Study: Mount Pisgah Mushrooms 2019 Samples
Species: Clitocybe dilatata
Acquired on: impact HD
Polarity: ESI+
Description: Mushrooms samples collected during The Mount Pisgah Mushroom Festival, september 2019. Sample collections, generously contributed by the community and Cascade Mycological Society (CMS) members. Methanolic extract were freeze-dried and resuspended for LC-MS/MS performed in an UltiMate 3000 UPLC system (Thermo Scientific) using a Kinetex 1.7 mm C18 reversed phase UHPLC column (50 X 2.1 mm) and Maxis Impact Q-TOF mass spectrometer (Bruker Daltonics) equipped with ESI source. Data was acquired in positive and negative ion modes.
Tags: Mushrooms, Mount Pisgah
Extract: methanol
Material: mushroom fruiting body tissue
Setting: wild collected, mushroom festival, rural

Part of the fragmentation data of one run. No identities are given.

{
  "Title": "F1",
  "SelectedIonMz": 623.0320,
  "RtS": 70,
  "mzs": [116.0447, 229.1381, 246.0927, 331.9435, 393.9633, 413.9718, 415.9658, 455.9818, 475.9879, 477.9861, 540.0029, 541.0041, 558.0147, 623.0316],
  "intensities": [11, 22, 13, 7, 12, 10, 11, 11, 16, 30, 68, 8, 22, 100]
}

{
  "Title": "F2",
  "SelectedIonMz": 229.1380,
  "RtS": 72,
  "mzs": [70.0327, 72.0490, 86.0663, 116.0438, 117.0473],
  "intensities": [36, 5, 44, 100, 4]
}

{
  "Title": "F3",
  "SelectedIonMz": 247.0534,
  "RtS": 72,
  "mzs": [70.0324, 72.0129, 72.0485, 130.0379, 132.0505, 134.0352, 136.0374, 144.0579, 150.0108, 157.0484, 158.0582, 162.0328, 214.0325, 247.0533],
  "intensities": [11, 31, 10, 10, 11, 13, 100, 16, 13, 33, 9, 25, 10, 25]
}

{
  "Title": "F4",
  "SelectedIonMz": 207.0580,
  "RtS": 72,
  "mzs": [106.0372, 109.0377, 118.0387, 119.0101, 134.0352, 135.0214, 135.0386, 136.0508, 146.0351, 147.0079, 148.0152, 162.0328, 163.0370, 190.0299],
  "intensities": [5, 3, 5, 13, 100, 3, 7, 6, 3, 4, 4, 99, 9, 36]
}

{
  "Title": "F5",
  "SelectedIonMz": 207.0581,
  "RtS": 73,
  "mzs": [91.0119, 106.0372, 109.0378, 119.0102, 134.0352, 135.0213, 135.0381, 136.0510, 147.0076, 148.0160, 162.0327, 163.0365, 190.0300, 191.0338],
  "intensities": [3, 5, 4, 13, 100, 3, 7, 6, 5, 3, 89, 7, 31, 3]
}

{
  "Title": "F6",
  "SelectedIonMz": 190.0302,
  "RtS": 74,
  "mzs": [77.0071, 79.0237, 91.0121, 91.9962, 104.0215, 106.0372, 119.0102, 134.0351, 135.0199, 135.0381, 147.0079, 162.0328, 163.0358, 190.0300],
  "intensities": [5, 4, 9, 4, 3, 14, 36, 79, 6, 7, 11, 100, 10, 14]
}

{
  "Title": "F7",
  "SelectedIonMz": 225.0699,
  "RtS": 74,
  "mzs": [106.0378, 109.0373, 119.0106, 134.0353, 135.0202, 135.0371, 136.0510, 147.0080, 162.0329, 163.0367, 164.0471, 179.0609, 190.0302, 191.0334],
  "intensities": [3, 3, 4, 83, 8, 7, 8, 2, 96, 9, 2, 9, 100, 9]
}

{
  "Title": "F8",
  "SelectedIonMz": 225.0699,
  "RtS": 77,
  "mzs": [106.0375, 109.0374, 119.0103, 134.0352, 135.0199, 135.0372, 136.0506, 147.0085, 162.0329, 163.0370, 164.0467, 179.0607, 190.0301, 191.0335],
  "intensities": [3, 3, 4, 87, 8, 6, 7, 2, 99, 9, 2, 8, 100, 8]
}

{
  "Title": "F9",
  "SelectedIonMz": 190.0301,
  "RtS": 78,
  "mzs": [79.0235, 91.0119, 91.9957, 95.0200, 104.0216, 106.0374, 119.0104, 134.0354, 135.0195, 135.0384, 147.0082, 162.0328, 163.0365, 190.0308],
  "intensities": [4, 10, 4, 4, 5, 13, 41, 89, 7, 7, 11, 100, 9, 11]
}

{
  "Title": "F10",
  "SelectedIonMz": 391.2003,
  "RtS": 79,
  "mzs": [116.0437, 130.0245, 157.0377, 164.0848, 212.1113, 229.1377, 230.1223, 231.1258, 248.1339, 263.1237, 307.1526, 308.1569, 355.1765, 373.1879],
  "intensities": [11, 12, 21, 12, 16, 8, 100, 9, 6, 9, 35, 6, 26, 8]
}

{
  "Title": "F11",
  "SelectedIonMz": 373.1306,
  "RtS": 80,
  "mzs": [82.0343, 86.0659, 98.0311, 143.0614, 153.0468, 168.0583, 170.0753, 171.0789, 172.0911, 216.0849, 222.1102, 283.1301, 329.1386, 330.1416],
  "intensities": [7, 8, 7, 12, 8, 9, 74, 11, 11, 11, 8, 27, 100, 13]
}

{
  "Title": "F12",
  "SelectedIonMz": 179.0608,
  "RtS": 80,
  "mzs": [72.0114, 77.0069, 89.0452, 91.0132, 105.0183, 118.0368, 119.0099, 120.0136, 120.0554, 134.0355, 135.0348, 135.0653, 162.0337, 177.1186],
  "intensities": [4, 2, 2, 10, 4, 3, 17, 3, 2, 100, 7, 2, 7, 4]
}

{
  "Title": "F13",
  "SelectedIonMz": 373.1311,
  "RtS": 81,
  "mzs": [82.0352, 86.0665, 98.0313, 143.0613, 153.0470, 170.0750, 171.0789, 172.0904, 216.0833, 237.1241, 283.1300, 329.1387, 330.1431, 373.1298],
  "intensities": [8, 11, 8, 11, 11, 88, 10, 10, 12, 8, 26, 100, 17, 8]
}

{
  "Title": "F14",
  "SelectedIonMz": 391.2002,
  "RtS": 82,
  "mzs": [86.0659, 116.0438, 130.0246, 157.0383, 164.0849, 194.0986, 212.1098, 229.1371, 230.1220, 231.1262, 263.1237, 307.1537, 355.1763, 373.1894],
  "intensities": [7, 21, 7, 11, 16, 6, 18, 15, 100, 10, 8, 37, 34, 8]
}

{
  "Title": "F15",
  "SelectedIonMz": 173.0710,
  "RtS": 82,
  "mzs": [72.0129, 73.0155, 84.0141, 84.9307, 111.9574, 129.0317, 129.9702, 130.0386, 133.0285, 143.0491, 150.0094, 155.0391, 161.0266, 162.0319],
  "intensities": [100, 5, 3, 3, 4, 16, 3, 6, 3, 3, 5, 3, 4, 17]
}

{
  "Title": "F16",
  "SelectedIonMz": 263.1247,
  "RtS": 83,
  "mzs": [70.0326, 71.0359, 72.0128, 86.0663, 104.0529, 105.0069, 105.0381, 110.0444, 114.0271, 120.0539, 129.0768, 132.0533, 146.0346, 263.1238],
  "intensities": [100, 7, 17, 15, 12, 6, 6, 8, 6, 36, 7, 6, 7, 8]
}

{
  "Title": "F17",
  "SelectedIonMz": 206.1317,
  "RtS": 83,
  "mzs": [72.0128, 106.0371, 109.0375, 118.0389, 119.0099, 132.0560, 134.0355, 135.0387, 136.0516, 143.0493, 146.0383, 162.0336, 163.0383, 190.0301],
  "intensities": [100, 8, 12, 40, 22, 15, 99, 8, 14, 11, 19, 60, 9, 37]
}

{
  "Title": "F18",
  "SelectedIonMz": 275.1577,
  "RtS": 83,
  "mzs": [70.0329, 72.0124, 113.0440, 114.0453, 116.0441, 117.0750, 139.0253, 141.0414, 141.0790, 144.0446, 161.0475, 184.0881, 230.0959, 231.1001],
  "intensities": [10, 100, 35, 6, 6, 4, 8, 20, 41, 4, 4, 18, 37, 4]
}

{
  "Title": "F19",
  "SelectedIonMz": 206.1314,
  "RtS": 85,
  "mzs": [72.0127, 103.0254, 115.0266, 117.0297, 118.0388, 130.0429, 132.0552, 134.0345, 143.0492, 144.0594, 146.0367, 162.0326, 170.0382, 190.0291],
  "intensities": [100, 5, 4, 7, 24, 4, 4, 35, 9, 5, 26, 28, 6, 19]
}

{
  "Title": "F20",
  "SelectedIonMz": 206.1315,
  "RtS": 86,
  "mzs": [72.0120, 79.0228, 115.0274, 118.0387, 119.0117, 123.0173, 132.0566, 134.0351, 146.0349, 162.0341, 163.0178, 175.0065, 190.0297, 191.0335],
  "intensities": [100, 7, 7, 15, 10, 14, 11, 40, 10, 38, 13, 6, 35, 7]
}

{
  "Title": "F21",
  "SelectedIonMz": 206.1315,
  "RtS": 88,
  "mzs": [72.0124, 95.0200, 118.0387, 119.0101, 123.0189, 134.0350, 135.0191, 147.0084, 158.0011, 162.0326, 163.0174, 175.0044, 190.0300, 191.0340],
  "intensities": [27, 7, 10, 14, 19, 26, 11, 9, 7, 62, 24, 30, 100, 9]
}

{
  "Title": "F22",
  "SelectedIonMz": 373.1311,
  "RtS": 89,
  "mzs": [98.0310, 134.0720, 143.0615, 153.0467, 168.0588, 170.0750, 171.0793, 172.0909, 197.1090, 216.0842, 283.1317, 329.1388, 330.1422, 373.1307],
  "intensities": [9, 10, 14, 11, 11, 94, 12, 13, 11, 11, 28, 100, 18, 8]
}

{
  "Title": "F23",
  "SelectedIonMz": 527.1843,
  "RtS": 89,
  "mzs": [144.0571, 156.0580, 184.0564, 188.0511, 228.0486, 229.0810, 230.0638, 247.0925, 256.0821, 274.0937, 330.0856, 347.1136, 348.0990, 365.1259],
  "intensities": [47, 49, 33, 52, 64, 61, 100, 58, 83, 94, 58, 72, 50, 95]
}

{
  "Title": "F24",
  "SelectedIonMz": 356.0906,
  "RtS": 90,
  "mzs": [135.0192, 190.0300, 199.0200, 208.0266, 209.0324, 217.0319, 218.0345, 222.0268, 231.0384, 240.0455, 244.0447, 253.0501, 254.0188, 254.0519],
  "intensities": [3, 4, 10, 22, 2, 100, 5, 10, 18, 8, 13, 52, 2, 2]
}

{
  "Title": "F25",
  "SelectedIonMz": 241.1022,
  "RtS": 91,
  "mzs": [123.0183, 125.0340, 134.0354, 134.0715, 135.0197, 136.0229, 162.0328, 163.0172, 175.0054, 190.0301, 191.0333, 207.0578, 208.0423],
  "intensities": [5, 2, 4, 9, 25, 2, 15, 8, 5, 100, 11, 6, 3]
}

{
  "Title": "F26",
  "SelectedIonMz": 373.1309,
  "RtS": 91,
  "mzs": [82.0345, 143.0616, 153.0471, 168.0596, 170.0749, 171.0787, 172.0906, 196.0581, 196.0921, 216.0842, 222.1097, 283.1308, 329.1387, 330.1418],
  "intensities": [10, 12, 8, 10, 92, 11, 13, 8, 7, 11, 8, 30, 100, 15]
}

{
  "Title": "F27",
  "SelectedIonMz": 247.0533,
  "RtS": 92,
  "mzs": [70.0343, 72.0130, 84.9982, 86.0003, 86.0672, 107.0225, 135.0190, 136.0229, 144.0766, 146.0107, 187.0772, 190.0294, 202.0293, 247.0530],
  "intensities": [5, 20, 100, 6, 4, 5, 10, 6, 6, 6, 9, 10, 8, 43]
}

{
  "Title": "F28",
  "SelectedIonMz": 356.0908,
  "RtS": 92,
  "mzs": [135.0196, 190.0301, 199.0201, 208.0262, 209.0319, 217.0319, 218.0345, 222.0268, 231.0377, 240.0455, 244.0446, 253.0503, 254.0190, 254.0522],
  "intensities": [3, 4, 10, 22, 2, 100, 4, 10, 17, 8, 12, 49, 3, 2]
}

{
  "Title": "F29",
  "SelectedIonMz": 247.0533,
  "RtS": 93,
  "mzs": [72.0121, 84.9980, 86.0657, 89.0404, 110.0444, 135.0201, 136.0229, 144.0573, 144.0799, 190.0306, 193.0389, 202.0279, 217.0311, 247.0542],
  "intensities": [30, 100, 14, 10, 11, 39, 24, 8, 15, 16, 10, 11, 12, 50]
}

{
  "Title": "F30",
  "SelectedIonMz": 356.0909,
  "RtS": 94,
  "mzs": [135.0193, 190.0302, 199.0205, 208.0265, 209.0324, 217.0320, 218.0342, 222.0267, 231.0383, 240.0460, 244.0448, 253.0502, 254.0180, 254.0515],
  "intensities": [4, 4, 9, 22, 2, 100, 5, 11, 18, 8, 13, 49, 2, 2]
}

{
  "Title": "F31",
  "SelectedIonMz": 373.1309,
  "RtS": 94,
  "mzs": [82.0341, 143.0612, 153.0458, 168.0592, 170.0751, 171.0788, 172.0905, 190.0299, 196.0561, 216.0825, 283.1306, 329.1382, 330.1423, 373.1302],
  "intensities": [8, 10, 10, 8, 94, 14, 14, 8, 8, 11, 31, 100, 18, 11]
}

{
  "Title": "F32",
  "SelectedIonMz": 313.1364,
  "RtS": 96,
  "mzs": [86.0670, 89.0413, 135.0215, 141.0784, 181.0357, 183.0537, 190.0297, 191.0327, 196.0862, 207.0603, 217.0305, 268.0757, 269.0799, 270.0722],
  "intensities": [6, 6, 8, 7, 5, 61, 28, 7, 26, 11, 6, 100, 6, 6]
}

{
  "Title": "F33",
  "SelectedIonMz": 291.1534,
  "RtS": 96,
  "mzs": [72.0124, 86.0299, 90.0257, 101.0420, 111.0285, 114.0279, 129.0403, 135.0197, 157.0381, 157.0749, 158.0428, 160.0852, 170.0751, 217.0311],
  "intensities": [58, 19, 4, 5, 4, 12, 22, 4, 100, 6, 8, 4, 3, 7]
}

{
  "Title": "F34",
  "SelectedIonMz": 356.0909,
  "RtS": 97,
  "mzs": [86.0657, 132.0764, 135.0194, 190.0293, 199.0202, 208.0268, 209.0329, 217.0320, 218.0351, 222.0258, 231.0378, 240.0450, 244.0452, 253.0499],
  "intensities": [4, 4, 4, 5, 7, 14, 3, 100, 3, 10, 16, 9, 8, 46]
}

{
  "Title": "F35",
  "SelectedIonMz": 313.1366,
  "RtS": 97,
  "mzs": [86.0658, 89.0418, 110.0444, 137.0425, 141.0775, 181.0376, 183.0531, 190.0296, 196.0861, 207.0581, 217.0317, 242.0246, 268.0755, 269.0798],
  "intensities": [14, 6, 6, 5, 7, 5, 54, 13, 28, 6, 8, 4, 100, 7]
}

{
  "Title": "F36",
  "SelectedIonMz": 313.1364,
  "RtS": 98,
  "mzs": [72.0115, 86.0661, 110.0434, 120.0528, 136.0355, 141.0775, 181.0405, 183.0540, 190.0316, 196.0857, 207.0577, 217.0298, 268.0760, 269.0809],
  "intensities": [6, 13, 8, 6, 5, 11, 5, 50, 8, 33, 5, 5, 100, 6]
}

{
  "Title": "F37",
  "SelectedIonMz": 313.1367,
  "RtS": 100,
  "mzs": [86.0659, 110.0432, 129.0780, 141.0776, 154.0354, 178.0762, 181.0381, 183.0539, 184.0569, 196.0863, 224.0453, 224.0820, 268.0759, 269.0785],
  "intensities": [17, 10, 4, 15, 5, 7, 4, 79, 7, 31, 5, 4, 100, 5]
}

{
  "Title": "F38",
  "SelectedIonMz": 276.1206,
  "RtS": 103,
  "mzs": [72.0130, 118.0388, 130.0393, 132.0540, 142.0400, 144.0573, 146.0366, 147.0388, 159.0696, 160.0695, 170.0385, 188.0508, 189.0535, 205.0802],
  "intensities": [4, 6, 6, 5, 3, 13, 57, 6, 11, 2, 8, 100, 13, 4]
}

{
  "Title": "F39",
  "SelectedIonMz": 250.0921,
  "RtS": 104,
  "mzs": [68.0167, 91.0252, 114.0279, 115.0307, 131.0601, 158.0740, 159.0212, 159.0753, 186.0349, 204.0467, 204.0825],
  "intensities": [16, 5, 100, 7, 3, 23, 2, 3, 3, 3, 3]
}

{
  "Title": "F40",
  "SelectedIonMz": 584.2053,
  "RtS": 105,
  "mzs": [147.0348, 149.0518, 177.0130, 231.0260, 274.0928, 286.1052, 325.0891, 326.0926, 327.0854, 379.1031, 436.1241, 437.1447, 454.1369, 566.1911],
  "intensities": [32, 14, 17, 27, 7, 7, 100, 14, 11, 9, 9, 16, 26, 14]
}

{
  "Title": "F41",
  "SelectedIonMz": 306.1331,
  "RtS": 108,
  "mzs": [72.0130, 84.0142, 102.0269, 130.0390, 132.0571, 144.0569, 146.0366, 147.0381, 159.0690, 170.0382, 188.0506, 189.0539, 205.0786, 245.0730],
  "intensities": [4, 6, 8, 10, 5, 12, 38, 4, 17, 6, 100, 9, 7, 3]
}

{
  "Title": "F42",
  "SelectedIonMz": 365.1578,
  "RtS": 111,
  "mzs": [72.0121, 86.0301, 87.0141, 102.0266, 114.0278, 120.0532, 129.0414, 136.0516, 157.0385, 158.0412, 166.0654, 173.0700, 191.0983, 246.0921],
  "intensities": [25, 13, 7, 55, 14, 32, 18, 6, 100, 10, 4, 6, 9, 12]
}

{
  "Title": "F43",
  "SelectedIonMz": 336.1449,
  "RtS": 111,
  "mzs": [72.0128, 106.0374, 114.0285, 135.0192, 156.0573, 158.0729, 177.0816, 188.0512, 199.0668, 202.0697, 223.0893, 245.0767, 246.0811, 291.0849],
  "intensities": [14, 34, 60, 11, 32, 10, 40, 13, 23, 16, 10, 100, 15, 23]
}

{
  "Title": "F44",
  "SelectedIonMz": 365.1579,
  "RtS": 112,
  "mzs": [72.0125, 86.0300, 87.0142, 90.0251, 102.0265, 103.0295, 114.0281, 120.0407, 129.0401, 131.0559, 157.0381, 158.0410, 191.0986, 246.0928],
  "intensities": [32, 13, 4, 5, 48, 4, 14, 16, 16, 4, 100, 4, 5, 11]
}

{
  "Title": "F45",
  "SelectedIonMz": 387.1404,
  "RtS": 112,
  "mzs": [72.0126, 86.0646, 116.0454, 121.0130, 129.0785, 142.0245, 143.0908, 166.0753, 196.0862, 224.0813, 229.1393, 268.0765, 269.0783, 387.1364],
  "intensities": [4, 3, 4, 6, 4, 5, 3, 5, 25, 3, 5, 100, 14, 10]
}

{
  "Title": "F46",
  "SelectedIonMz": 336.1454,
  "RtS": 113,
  "mzs": [72.0119, 106.0368, 114.0284, 130.0381, 145.0521, 146.0360, 156.0583, 158.0736, 177.0815, 188.0520, 199.0678, 202.0671, 245.0766, 291.0866],
  "intensities": [12, 30, 58, 14, 13, 11, 40, 14, 40, 22, 15, 15, 100, 16]
}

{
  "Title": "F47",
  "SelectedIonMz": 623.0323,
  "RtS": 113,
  "mzs": [289.9284, 331.9438, 351.9509, 393.9629, 413.9694, 415.9675, 455.9818, 457.9776, 475.9908, 477.9857, 540.0042, 541.0077, 558.0153, 623.0324],
  "intensities": [4, 5, 5, 15, 9, 10, 12, 4, 13, 27, 71, 9, 22, 100]
}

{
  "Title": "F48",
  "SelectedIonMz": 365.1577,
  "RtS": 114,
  "mzs": [72.0124, 86.0297, 87.0142, 90.0252, 101.0425, 102.0270, 111.0279, 114.0282, 120.0401, 129.0404, 157.0381, 157.0748, 158.0417, 246.0919],
  "intensities": [32, 16, 7, 5, 3, 47, 3, 15, 18, 18, 100, 3, 5, 8]
}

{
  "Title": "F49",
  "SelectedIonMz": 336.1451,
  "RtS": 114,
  "mzs": [72.0123, 106.0372, 114.0284, 146.0365, 156.0581, 158.0738, 159.0692, 177.0813, 188.0506, 199.0666, 202.0678, 245.0764, 270.1104, 291.0840],
  "intensities": [14, 27, 57, 27, 43, 12, 12, 40, 50, 16, 17, 100, 12, 15]
}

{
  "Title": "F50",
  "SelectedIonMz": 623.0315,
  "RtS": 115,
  "mzs": [289.9312, 331.9437, 351.9502, 353.9465, 393.9644, 413.9684, 415.9678, 455.9844, 475.9907, 477.9846, 540.0036, 541.0052, 558.0152, 623.0323],
  "intensities": [6, 6, 7, 5, 16, 10, 10, 10, 16, 27, 86, 8, 26, 100]
}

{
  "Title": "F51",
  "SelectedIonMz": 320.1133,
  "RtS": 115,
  "mzs": [118.0398, 130.0403, 132.0562, 143.0212, 144.0571, 146.0363, 158.0628, 159.0697, 169.0535, 170.0392, 188.0509, 189.0544, 205.0798, 274.1071],
  "intensities": [6, 21, 18, 5, 10, 46, 6, 19, 6, 11, 100, 11, 6, 5]
}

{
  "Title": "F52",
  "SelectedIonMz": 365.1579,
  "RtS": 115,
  "mzs": [72.0123, 86.0298, 87.0140, 90.0257, 102.0267, 103.0305, 111.0281, 114.0277, 120.0392, 129.0405, 157.0381, 157.0753, 158.0414, 246.0930],
  "intensities": [38, 13, 7, 8, 53, 3, 3, 16, 18, 15, 100, 3, 7, 13]
}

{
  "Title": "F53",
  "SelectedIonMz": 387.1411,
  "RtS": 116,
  "mzs": [110.0442, 116.0439, 129.0781, 136.0129, 142.0244, 196.0865, 224.0818, 268.0760, 269.0792, 387.1404],
  "intensities": [3, 2, 4, 2, 4, 23, 4, 100, 12, 9]
}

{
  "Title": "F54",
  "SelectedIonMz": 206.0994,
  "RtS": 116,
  "mzs": [68.0172, 70.0328, 71.0368, 72.0119, 84.0503, 117.0425, 134.0358, 142.0411, 143.0552, 146.0377, 162.0315, 190.0288, 190.1003, 206.0982],
  "intensities": [3, 100, 5, 12, 5, 5, 3, 3, 4, 6, 5, 7, 3, 10]
}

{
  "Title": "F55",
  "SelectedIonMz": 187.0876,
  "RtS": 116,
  "mzs": [70.0348, 72.0123, 89.9109, 91.0235, 114.0275, 115.0263, 118.0366, 133.1246, 140.0256, 141.0793, 142.0394, 143.0489, 165.0342, 170.0394],
  "intensities": [9, 100, 4, 5, 7, 7, 12, 4, 5, 10, 6, 5, 4, 4]
}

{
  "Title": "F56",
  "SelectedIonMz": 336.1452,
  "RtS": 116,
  "mzs": [72.0119, 106.0372, 114.0282, 130.0390, 146.0372, 156.0586, 159.0692, 177.0829, 188.0512, 199.0677, 206.0987, 245.0769, 270.1084, 291.0840],
  "intensities": [20, 28, 48, 27, 26, 31, 20, 21, 83, 19, 32, 100, 20, 15]
}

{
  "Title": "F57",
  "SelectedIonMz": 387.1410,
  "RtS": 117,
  "mzs": [70.0319, 110.0429, 127.0244, 129.0791, 141.0148, 142.0228, 159.0678, 187.0923, 196.0871, 197.0879, 224.0822, 268.0760, 269.0792, 387.1413],
  "intensities": [3, 2, 3, 4, 2, 4, 2, 2, 20, 3, 3, 100, 11, 10]
}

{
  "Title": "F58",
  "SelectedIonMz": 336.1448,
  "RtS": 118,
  "mzs": [106.0380, 114.0280, 130.0399, 132.0570, 146.0367, 156.0594, 159.0689, 170.0397, 177.0815, 188.0506, 202.0671, 206.0987, 245.0767, 270.1081],
  "intensities": [17, 52, 28, 16, 37, 17, 21, 15, 34, 100, 17, 29, 63, 12]
}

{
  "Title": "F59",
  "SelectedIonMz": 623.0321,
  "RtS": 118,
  "mzs": [289.9327, 331.9446, 351.9501, 393.9638, 413.9707, 415.9654, 455.9826, 457.9811, 475.9875, 477.9862, 540.0043, 541.0078, 558.0136, 623.0317],
  "intensities": [5, 7, 5, 15, 11, 9, 14, 4, 15, 27, 78, 8, 24, 100]
}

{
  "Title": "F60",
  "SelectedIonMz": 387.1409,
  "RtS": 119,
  "mzs": [86.0667, 110.0443, 113.0440, 127.0224, 129.0777, 142.0230, 156.0545, 170.0403, 171.0931, 196.0871, 224.0806, 268.0763, 269.0793, 387.1398],
  "intensities": [3, 3, 2, 2, 5, 6, 2, 2, 3, 18, 4, 100, 7, 12]
}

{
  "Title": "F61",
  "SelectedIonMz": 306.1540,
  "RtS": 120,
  "mzs": [70.0331, 86.0301, 86.0656, 98.0302, 110.0452, 114.0283, 116.0442, 117.0473, 120.0548, 129.0788, 131.0563, 132.0400, 149.0690, 188.0521],
  "intensities": [25, 65, 6, 6, 5, 83, 77, 7, 5, 6, 100, 37, 34, 6]
}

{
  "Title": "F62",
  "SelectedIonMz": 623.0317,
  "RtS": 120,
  "mzs": [331.9433, 351.9510, 353.9454, 393.9626, 413.9697, 415.9661, 455.9835, 457.9816, 475.9881, 477.9838, 540.0038, 541.0077, 558.0138, 623.0320],
  "intensities": [9, 6, 4, 16, 10, 8, 14, 4, 13, 29, 76, 7, 21, 100]
}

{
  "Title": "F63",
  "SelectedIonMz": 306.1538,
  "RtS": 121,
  "mzs": [70.0325, 73.9921, 86.0300, 86.0674, 87.0321, 110.0441, 114.0282, 116.0436, 130.0273, 131.0564, 132.0405, 149.0685, 188.0510, 189.0510],
  "intensities": [24, 5, 62, 4, 4, 3, 72, 80, 3, 100, 26, 27, 7, 4]
}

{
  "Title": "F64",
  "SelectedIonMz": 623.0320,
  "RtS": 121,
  "mzs": [331.9421, 351.9514, 393.9634, 413.9713, 415.9636, 455.9841, 457.9779, 475.9922, 477.9853, 540.0039, 541.0050, 558.0149, 623.0313],
  "intensities": [6, 7, 17, 9, 9, 11, 5, 12, 27, 79, 7, 24, 100]
}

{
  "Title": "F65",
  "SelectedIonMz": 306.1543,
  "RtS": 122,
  "mzs": [68.0173, 70.0329, 73.9924, 84.0501, 86.0297, 86.0654, 98.0321, 110.0444, 114.0286, 116.0442, 117.0471, 131.0563, 132.0403, 149.0691],
  "intensities": [6, 36, 5, 6, 59, 7, 4, 5, 81, 88, 5, 100, 34, 24]
}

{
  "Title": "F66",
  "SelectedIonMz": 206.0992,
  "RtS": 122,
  "mzs": [70.0330, 91.0242, 115.0264, 118.0379, 120.0566, 143.0490, 146.0356, 155.0418, 160.0929, 162.0329, 163.0136, 170.0366, 190.0287, 206.1003],
  "intensities": [100, 7, 4, 12, 4, 6, 8, 5, 8, 11, 5, 8, 9, 7]
}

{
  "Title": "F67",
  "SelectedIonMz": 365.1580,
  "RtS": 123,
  "mzs": [72.0124, 86.0296, 102.0268, 114.0278, 120.0390, 127.0611, 129.0393, 131.0577, 146.0369, 157.0380, 159.0684, 188.0507, 189.0565, 205.0785],
  "intensities": [28, 18, 35, 13, 14, 15, 15, 13, 32, 84, 28, 100, 17, 14]
}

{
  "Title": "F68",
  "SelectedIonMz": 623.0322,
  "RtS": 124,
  "mzs": [169.0753, 289.9297, 331.9428, 351.9504, 393.9633, 413.9705, 415.9642, 455.9832, 475.9876, 477.9852, 540.0039, 541.0067, 558.0163, 623.0318],
  "intensities": [4, 4, 8, 8, 12, 8, 11, 12, 16, 29, 74, 9, 23, 100]
}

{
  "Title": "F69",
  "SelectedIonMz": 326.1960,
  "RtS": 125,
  "mzs": [70.0332, 98.0307, 110.0445, 129.0775, 156.0541, 183.1287, 184.1323, 195.0587, 195.0945, 229.1383, 230.1385, 267.1160, 280.1488, 326.1978],
  "intensities": [32, 7, 6, 6, 4, 11, 5, 5, 7, 100, 8, 8, 9, 10]
}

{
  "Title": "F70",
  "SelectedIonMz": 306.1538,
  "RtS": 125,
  "mzs": [70.0333, 72.0138, 84.0500, 86.0297, 86.0658, 110.0440, 114.0278, 116.0436, 131.0565, 132.0408, 136.0513, 146.0381, 149.0697, 159.0689],
  "intensities": [31, 11, 10, 68, 14, 17, 80, 71, 100, 26, 11, 9, 22, 17]
}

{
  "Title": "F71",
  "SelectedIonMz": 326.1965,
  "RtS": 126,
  "mzs": [70.0327, 98.0304, 110.0443, 116.0429, 120.0530, 126.0276, 129.0770, 132.0749, 183.1295, 187.1219, 229.1370, 230.1391, 280.1516, 326.1989],
  "intensities": [29, 8, 8, 7, 10, 7, 7, 4, 13, 5, 100, 10, 11, 9]
}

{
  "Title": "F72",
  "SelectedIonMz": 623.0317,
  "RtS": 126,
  "mzs": [289.9315, 331.9442, 351.9502, 393.9626, 413.9704, 415.9648, 431.1696, 455.9820, 475.9886, 477.9856, 540.0046, 541.0068, 558.0137, 623.0316],
  "intensities": [5, 7, 6, 13, 8, 13, 6, 13, 17, 22, 76, 8, 24, 100]
}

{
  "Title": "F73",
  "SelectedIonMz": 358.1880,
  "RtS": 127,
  "mzs": [70.0327, 84.0138, 86.0659, 102.0265, 110.0434, 116.0450, 129.0767, 132.0770, 197.1090, 199.0888, 200.0934, 215.1199, 227.0853, 243.1170],
  "intensities": [74, 15, 31, 14, 12, 28, 23, 21, 54, 100, 12, 19, 33, 53]
}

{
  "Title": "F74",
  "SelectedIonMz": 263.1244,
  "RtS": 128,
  "mzs": [70.0325, 72.0490, 103.0253, 110.0435, 116.0437, 120.0542, 121.0585, 166.0656],
  "intensities": [6, 9, 11, 3, 20, 100, 7, 4]
}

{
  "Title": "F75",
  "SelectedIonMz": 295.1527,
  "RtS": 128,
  "mzs": [91.0248, 119.0227, 136.0512, 137.0541],
  "intensities": [13, 17, 100, 8]
}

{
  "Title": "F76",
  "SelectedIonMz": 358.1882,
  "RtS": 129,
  "mzs": [70.0329, 86.0663, 102.0265, 116.0438, 132.0771, 197.1099, 198.1111, 199.0882, 200.0921, 215.1223, 225.1045, 227.0853, 243.1180, 261.1283],
  "intensities": [61, 16, 10, 20, 20, 38, 8, 100, 11, 18, 7, 30, 46, 9]
}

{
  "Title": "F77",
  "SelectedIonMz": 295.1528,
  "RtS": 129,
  "mzs": [91.0248, 92.0273, 119.0230, 136.0514, 137.0547],
  "intensities": [15, 2, 19, 100, 7]
}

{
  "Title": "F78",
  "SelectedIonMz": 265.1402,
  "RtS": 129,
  "mzs": [70.0326, 72.0481, 84.9984, 93.0410, 103.0268, 105.0078, 116.0439, 120.0549, 121.0581, 136.0363, 166.0632],
  "intensities": [7, 12, 7, 4, 7, 3, 18, 100, 10, 3, 5]
}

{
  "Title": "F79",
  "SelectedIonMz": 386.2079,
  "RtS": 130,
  "mzs": [70.0326, 86.0674, 102.0275, 110.0439, 129.0767, 136.0526, 143.0944, 169.1109, 173.0712, 183.1290, 201.0691, 229.1355, 344.1920, 384.2061],
  "intensities": [44, 38, 33, 30, 100, 28, 33, 43, 49, 29, 26, 36, 27, 51]
}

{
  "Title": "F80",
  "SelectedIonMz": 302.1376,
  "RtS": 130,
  "mzs": [70.0327, 86.0661, 110.0427, 116.0441, 130.0392, 144.0557, 146.0368, 157.1104, 159.0701, 170.0399, 188.0507, 189.0541, 205.0779, 302.1385],
  "intensities": [100, 12, 5, 11, 8, 7, 28, 7, 21, 8, 89, 11, 13, 9]
}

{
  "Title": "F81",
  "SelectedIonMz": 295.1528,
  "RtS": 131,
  "mzs": [86.0666, 91.0250, 110.0445, 118.0408, 119.0230, 121.0384, 132.0763, 136.0511, 137.0541],
  "intensities": [2, 12, 3, 2, 18, 2, 2, 100, 5]
}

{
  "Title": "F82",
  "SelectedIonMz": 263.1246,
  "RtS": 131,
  "mzs": [70.0334, 72.0487, 84.9980, 103.0264, 105.0053, 116.0437, 120.0543, 121.0580, 207.0476],
  "intensities": [6, 5, 23, 11, 6, 21, 100, 7, 3]
}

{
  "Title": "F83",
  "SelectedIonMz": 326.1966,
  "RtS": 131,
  "mzs": [70.0326, 86.0664, 110.0435, 116.0445, 120.0547, 129.0771, 170.0742, 183.1291, 185.1457, 229.1372, 254.1022, 285.1445, 294.1009, 312.1100],
  "intensities": [83, 83, 41, 100, 27, 16, 21, 58, 33, 99, 13, 21, 17, 20]
}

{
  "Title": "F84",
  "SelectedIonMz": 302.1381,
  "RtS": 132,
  "mzs": [70.0328, 86.0665, 98.0301, 110.0430, 116.0431, 130.0404, 144.0596, 146.0359, 157.1107, 159.0696, 170.0383, 188.0507, 195.0947, 302.1377],
  "intensities": [100, 31, 11, 19, 24, 14, 10, 33, 16, 20, 12, 89, 13, 14]
}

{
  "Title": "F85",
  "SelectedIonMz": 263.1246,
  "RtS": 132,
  "mzs": [70.0325, 84.9980, 103.0260, 105.0058, 116.0439, 120.0544, 121.0577, 123.0176, 144.0789, 207.0463],
  "intensities": [6, 59, 11, 17, 27, 100, 8, 3, 7, 9]
}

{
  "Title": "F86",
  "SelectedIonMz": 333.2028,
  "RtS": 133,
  "mzs": [70.0324, 72.0122, 86.0663, 101.0431, 110.0440, 116.0433, 157.0376, 159.0674, 167.0716, 170.0392, 185.0536, 188.0513, 195.0937, 235.1033],
  "intensities": [43, 29, 51, 14, 100, 15, 30, 16, 17, 24, 15, 24, 20, 19]
}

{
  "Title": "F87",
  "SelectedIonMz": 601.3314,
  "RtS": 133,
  "mzs": [126.0295, 167.0959, 173.0707, 195.0933, 213.1051, 213.1425, 310.1646, 311.1670, 341.1708, 407.2217, 408.2242, 504.2777, 505.2837, 601.3320],
  "intensities": [23, 11, 25, 36, 63, 9, 74, 15, 9, 100, 27, 24, 9, 37]
}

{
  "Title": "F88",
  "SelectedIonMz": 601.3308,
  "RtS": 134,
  "mzs": [126.0296, 173.0714, 185.1448, 195.0940, 213.1057, 310.1649, 311.1657, 328.1769, 407.2219, 408.2243, 429.2274, 504.2786, 505.2820, 601.3330],
  "intensities": [23, 29, 10, 34, 61, 74, 10, 9, 100, 28, 9, 28, 8, 41]
}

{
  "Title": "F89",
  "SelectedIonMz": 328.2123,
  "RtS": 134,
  "mzs": [70.0325, 72.0488, 86.0664, 110.0436, 116.0437, 143.0606, 170.0750, 172.0902, 183.1287, 185.1446, 222.1110, 229.1373, 285.1465, 286.1505],
  "intensities": [37, 19, 96, 45, 100, 30, 61, 39, 25, 56, 17, 16, 58, 14]
}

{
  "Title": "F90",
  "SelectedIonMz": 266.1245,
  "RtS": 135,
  "mzs": [77.0073, 84.9983, 86.0016, 105.0057, 116.0439, 117.0478, 120.0544, 121.0577, 123.0185, 144.0784, 207.0467, 266.1241],
  "intensities": [3, 100, 5, 23, 3, 2, 12, 12, 4, 8, 9, 4]
}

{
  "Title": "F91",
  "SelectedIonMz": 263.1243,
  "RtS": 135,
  "mzs": [70.0328, 84.9983, 103.0263, 105.0062, 116.0439, 120.0546, 121.0584, 144.0788, 207.0462],
  "intensities": [7, 26, 10, 8, 28, 100, 8, 2, 3]
}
